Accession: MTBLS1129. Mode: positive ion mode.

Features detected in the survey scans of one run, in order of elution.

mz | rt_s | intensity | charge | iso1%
772.440 | 201 | 8.7e3 | 1 | 34
272.933 | 201 | 8.3e3 | - | -
467.303 | 201 | 8.1e3 | 2 | 54
592.367 | 201 | 6.6e3 | 1 | 34
469.782 | 201 | 5.2e3 | 2 | 50
536.280 | 201 | 2.5e4 | 2 | 70
276.041 | 202 | 1.3e4 | - | -
254.060 | 202 | 7.8e3 | - | -
940.407 | 202 | 6.2e3 | - | -
255.942 | 202 | 1.3e4 | - | -
156.040 | 202 | 1.0e4 | - | -
594.546 | 202 | 7.5e3 | 2 | 36
942.395 | 202 | 1.2e4 | 2 | 77
641.248 | 202 | 6.2e3 | - | -
594.294 | 202 | 5.8e3 | 2 | 100
998.813 | 202 | 5.8e3 | - | -
489.313 | 203 | 1.1e4 | 2 | 46
491.791 | 203 | 5.9e3 | 2 | 50
726.916 | 203 | 5.3e3 | - | -
922.506 | 204 | 9.4e3 | - | -
922.619 | 204 | 8.7e3 | - | -
819.692 | 204 | 5.6e3 | - | -
656.155 | 204 | 5.3e3 | - | -
655.959 | 204 | 5.2e3 | - | -
425.397 | 204 | 5.0e4 | - | -
830.457 | 204 | 1.3e4 | - | -
429.183 | 204 | 1.3e4 | 1 | 16
830.357 | 204 | 1.2e4 | - | -
411.192 | 204 | 1.2e4 | 1 | 20
830.658 | 204 | 1.0e4 | - | -
425.560 | 204 | 9.5e3 | - | -
871.345 | 204 | 9.4e3 | - | -
922.395 | 204 | 7.2e3 | - | -
427.395 | 204 | 7.2e3 | - | -
873.342 | 204 | 7.1e3 | - | -
463.145 | 204 | 5.2e3 | - | -
991.314 | 204 | 1.7e4 | - | -
933.120 | 204 | 1.3e4 | - | -
991.634 | 204 | 6.9e3 | - | -
991.381 | 205 | 1.4e4 | - | -
511.326 | 205 | 1.1e4 | - | -
513.811 | 205 | 6.7e3 | - | -
387.135 | 205 | 7.1e3 | - | -
388.192 | 205 | 6.5e3 | 2 | 48
203.063 | 206 | 1.4e4 | - | -
231.907 | 206 | 6.7e3 | - | -
758.425 | 206 | 6.5e3 | - | -
805.384 | 206 | 8.1e3 | - | -
805.191 | 206 | 7.7e3 | - | -
637.867 | 207 | 5.7e3 | 1 | 38
411.172 | 207 | 2.3e4 | 1 | 18
533.338 | 207 | 1.3e4 | 2 | 59
535.818 | 207 | 7.2e3 | - | -
638.356 | 207 | 6.3e3 | - | -
433.150 | 207 | 5.6e3 | - | -
760.581 | 207 | 6.1e3 | - | -
236.999 | 207 | 5.7e3 | - | -
241.114 | 208 | 7.4e3 | - | -
329.183 | 208 | 8.6e3 | - | -
750.463 | 208 | 9.1e3 | 1 | 43
557.829 | 208 | 7.5e3 | - | -
573.284 | 208 | 5.4e3 | 2 | 66
395.172 | 208 | 5.3e3 | 3 | 51
555.353 | 209 | 1.3e4 | 2 | 57
835.156 | 209 | 6.1e3 | - | -
304.247 | 209 | 8.2e3 | - | -
835.002 | 209 | 7.8e3 | - | -
229.143 | 209 | 6.1e3 | - | -
723.874 | 209 | 6.3e3 | - | -
81.520 | 210 | 1.4e4 | - | -
82.014 | 210 | 6.4e3 | - | -
577.368 | 210 | 1.6e4 | 1 | 18
331.208 | 210 | 1.0e4 | 1 | 15
579.846 | 210 | 7.3e3 | 2 | 59
255.945 | 211 | 1.3e4 | - | -
279.095 | 211 | 5.9e4 | 1 | 15
298.044 | 211 | 5.6e4 | - | -
198.940 | 211 | 1.9e4 | - | -
188.919 | 211 | 1.3e4 | - | -
318.878 | 211 | 1.3e4 | - | -
194.153 | 211 | 1.3e4 | - | -
273.955 | 211 | 8.1e3 | - | -
599.379 | 212 | 1.3e4 | 2 | 59
601.858 | 212 | 6.7e3 | 2 | 58
231.907 | 212 | 7.0e3 | - | -
193.130 | 213 | 7.2e3 | - | -
712.052 | 213 | 2.2e4 | 3 | 127
623.869 | 213 | 6.8e3 | 2 | 60
679.177 | 213 | 5.8e3 | - | -
678.772 | 214 | 1.6e4 | - | -
678.573 | 214 | 1.6e4 | - | -
184.002 | 214 | 1.5e4 | - | -
847.964 | 214 | 1.3e4 | 2 | 58
621.394 | 214 | 1.2e4 | 2 | 67
848.214 | 214 | 1.1e4 | - | -
678.372 | 214 | 7.8e3 | - | -
678.980 | 214 | 9.4e3 | - | -
648.766 | 214 | 7.5e3 | 2 | 59
359.142 | 214 | 2.9e4 | 1 | 19
779.401 | 214 | 6.4e3 | 3 | 130
643.405 | 215 | 1.2e4 | 2 | 63
236.999 | 215 | 6.3e3 | - | -
645.883 | 215 | 5.8e3 | 2 | 67
373.158 | 216 | 3.8e4 | 1 | 20
707.371 | 216 | 1.3e4 | 2 | 56
255.942 | 216 | 1.2e4 | - | -
695.883 | 216 | 4.1e4 | 2 | 76
476.908 | 216 | 2.6e4 | 3 | 74
714.855 | 216 | 1.9e4 | 2 | 79
706.873 | 216 | 1.8e4 | 2 | 82
291.207 | 216 | 1.4e4 | - | -
613.345 | 216 | 1.3e4 | 2 | 76
665.422 | 216 | 1.1e4 | 2 | 64
667.895 | 216 | 5.6e3 | 2 | 58
720.450 | 217 | 1.5e4 | 1 | 41
742.436 | 217 | 6.2e3 | 1 | 35
430.330 | 217 | 1.8e4 | - | -
149.059 | 217 | 1.5e4 | - | -
687.431 | 217 | 1.0e4 | 2 | 67
199.129 | 217 | 6.8e3 | - | -
464.300 | 217 | 5.6e3 | 3 | 67
689.909 | 217 | 5.3e3 | 2 | 68
465.950 | 217 | 5.3e3 | - | -
646.326 | 218 | 2.3e4 | 2 | 128
118.064 | 218 | 9.9e3 | - | -
576.372 | 218 | 6.5e3 | 1 | 37
525.053 | 218 | 5.2e3 | - | -
646.576 | 218 | 3.6e4 | 2 | 43
861.427 | 218 | 1.0e4 | 3 | 128
656.061 | 218 | 6.5e3 | 2 | 42
312.150 | 218 | 5.5e3 | - | -
736.402 | 219 | 7.8e3 | 2 | 54
478.975 | 219 | 7.8e3 | - | -
736.647 | 219 | 7.1e3 | - | -
480.623 | 219 | 6.8e3 | 3 | 67
709.444 | 219 | 1.0e4 | 2 | 73
788.931 | 219 | 7.3e3 | 2 | 57
789.186 | 219 | 6.8e3 | - | -
126.990 | 219 | 5.3e3 | - | -
331.205 | 219 | 5.9e3 | - | -
495.304 | 219 | 7.5e3 | 3 | 72
493.651 | 220 | 9.5e3 | 3 | 69
731.458 | 220 | 9.0e3 | 2 | 68
142.976 | 220 | 3.7e4 | - | -
231.907 | 220 | 7.4e3 | - | -
177.951 | 220 | 6.5e3 | - | -
218.151 | 220 | 5.9e3 | - | -
703.574 | 220 | 5.7e3 | - | -
508.327 | 221 | 1.2e4 | 3 | 69
753.470 | 221 | 7.6e3 | 2 | 77
711.396 | 221 | 7.2e3 | 2 | 91
580.345 | 221 | 6.4e3 | - | -
884.683 | 221 | 1.4e4 | - | -
737.403 | 221 | 1.4e4 | - | -
884.879 | 221 | 1.2e4 | - | -
737.237 | 221 | 1.1e4 | 3 | 125
884.481 | 221 | 1.0e4 | 1 | 26
509.980 | 221 | 9.7e3 | - | -
558.364 | 221 | 9.3e3 | 1 | 30
737.733 | 221 | 9.1e3 | - | -
272.936 | 221 | 8.3e3 | - | -
737.065 | 221 | 5.2e3 | - | -
177.955 | 221 | 5.3e3 | - | -
239.966 | 222 | 8.2e3 | - | -
255.945 | 222 | 1.3e4 | - | -
524.653 | 222 | 1.2e4 | 3 | 64
523.000 | 222 | 1.1e4 | - | -
272.933 | 222 | 8.8e3 | - | -
775.485 | 222 | 7.8e3 | 2 | 85
523.673 | 222 | 5.2e3 | - | -
197.172 | 222 | 1.2e4 | - | -
593.331 | 222 | 6.1e3 | - | -
703.568 | 223 | 5.8e3 | - | -
539.326 | 223 | 1.1e4 | 3 | 79
797.497 | 223 | 7.5e3 | 2 | 70
255.942 | 224 | 1.3e4 | - | -
537.675 | 224 | 1.2e4 | 3 | 101
595.347 | 224 | 8.5e3 | - | -
591.317 | 224 | 6.9e3 | 1 | 37
554.003 | 224 | 1.2e4 | 3 | 68
272.200 | 224 | 1.7e4 | - | -
552.351 | 224 | 1.5e4 | 3 | 80
337.226 | 225 | 9.9e3 | 1 | 22
112.977 | 225 | 1.2e4 | - | -
841.522 | 225 | 6.3e3 | - | -
567.031 | 225 | 1.6e4 | 3 | 85
568.678 | 225 | 1.3e4 | 3 | 79
124.086 | 225 | 6.3e3 | - | -
326.084 | 225 | 9.6e3 | - | -
581.703 | 226 | 1.5e4 | 3 | 86
583.351 | 226 | 1.2e4 | 3 | 84
863.537 | 226 | 6.1e3 | 2 | 83
913.685 | 226 | 1.1e4 | - | -
921.685 | 226 | 6.9e3 | - | -
761.913 | 227 | 4.2e4 | - | -
914.096 | 227 | 3.4e4 | 1 | 9
914.296 | 227 | 3.3e4 | - | -
761.744 | 227 | 3.1e4 | 3 | 127
913.890 | 227 | 2.7e4 | 1 | 27
762.250 | 227 | 2.6e4 | - | -
